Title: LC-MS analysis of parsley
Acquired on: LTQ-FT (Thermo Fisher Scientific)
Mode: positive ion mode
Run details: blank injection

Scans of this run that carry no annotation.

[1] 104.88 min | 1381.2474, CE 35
mz,intensity
519.3461,37
532.5168,39
601.3136,46
615.4718,59
663.3418,52
670.4464,28
716.8033,100
728.5263,30
809.3842,86
832.4772,61
886.6725,54
924.2633,48
940.8911,44
1106.1531,39
1261.6007,67
1301.6814,37
1330.7876,28
1363.0645,34

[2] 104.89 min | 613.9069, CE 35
mz,intensity
295.1566,26
311.2530,25
325.1433,24
335.2432,21
365.3613,25
407.2181,23
439.1293,34
441.2531,35
465.4029,31
482.9656,21
525.3293,49
539.3890,35
553.4599,61
555.4566,25
569.6573,20
577.1841,31
595.4313,100
596.5338,30

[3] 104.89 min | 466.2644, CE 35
mz,intensity
181.1725,16
221.1025,21
248.1739,14
294.2155,16
334.2626,15
336.4008,18
337.0661,20
348.2409,17
378.3242,18
403.2772,16
405.4135,32
406.4440,39
408.3159,47
422.2454,15
430.1223,17
431.2415,22
448.4129,100
449.2703,32

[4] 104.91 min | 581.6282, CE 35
mz,intensity
321.0704,21
335.2144,23
393.2079,22
395.2097,19
407.2040,24
409.3286,42
433.2384,25
435.3519,22
449.3625,25
451.2021,19
463.3712,32
479.2675,19
493.2662,61
507.2287,39
521.2314,96
523.3404,45
537.2257,21
563.4587,100

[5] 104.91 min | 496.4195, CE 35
mz,intensity
436.2253,5
440.2256,4
447.2676,3
465.2253,6
479.2213,100

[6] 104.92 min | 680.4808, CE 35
mz,intensity
250.1471,12
362.1808,14
392.2525,12
404.1210,12
435.2131,12
477.2418,11
532.5333,12
550.3904,23
604.9886,11
606.3964,28
619.3831,24
620.6292,32
621.3736,13
622.2108,15
648.9487,33
649.5895,26
661.6758,39
662.6428,100

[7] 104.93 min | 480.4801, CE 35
mz,intensity
274.9388,14
320.2761,11
322.7200,11
337.1382,12
377.3498,14
392.3240,25
406.1960,11
420.3708,49
421.4813,17
422.3512,22
423.3170,15
425.2919,50
434.4605,15
435.7417,13
444.9716,15
449.2712,16
462.4240,100
463.3459,57

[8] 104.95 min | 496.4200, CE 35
mz,intensity
283.2532,3
465.3392,6
479.2016,100

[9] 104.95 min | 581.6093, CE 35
mz,intensity
279.1433,16
363.2652,17
377.3191,35
391.3271,16
393.3547,17
409.2639,23
432.9308,18
449.3054,33
463.3370,32
479.2542,18
493.2878,50
507.4465,18
519.4625,20
521.3358,100
523.0768,32
535.3785,21
545.2919,22
563.4351,93

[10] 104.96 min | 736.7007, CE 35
mz,intensity
278.3026,31
407.3762,27
418.7474,20
508.4500,23
562.0365,22
576.6290,24
606.7696,30
649.7032,20
662.4921,28
669.3913,40
676.2663,38
677.1850,28
687.4940,49
690.6264,29
701.2322,46
705.2371,31
718.3546,100
719.3914,50

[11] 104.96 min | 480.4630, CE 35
mz,intensity
221.1929,11
275.0558,16
301.0005,12
322.3736,13
349.3588,14
362.3391,13
392.4653,23
418.2464,24
420.2292,51
421.1767,10
422.4551,15
424.6830,16
425.4333,48
435.4059,41
444.1617,16
449.4653,17
462.3767,100
463.4438,41

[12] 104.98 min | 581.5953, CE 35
mz,intensity
307.2721,15
309.3241,16
337.2205,16
367.1348,20
379.1617,13
393.1370,14
407.3951,24
409.2328,13
423.3243,18
449.3221,22
451.3146,27
481.3820,21
493.3490,59
507.1816,40
521.3516,78
523.4163,23
535.2213,19
563.5011,100
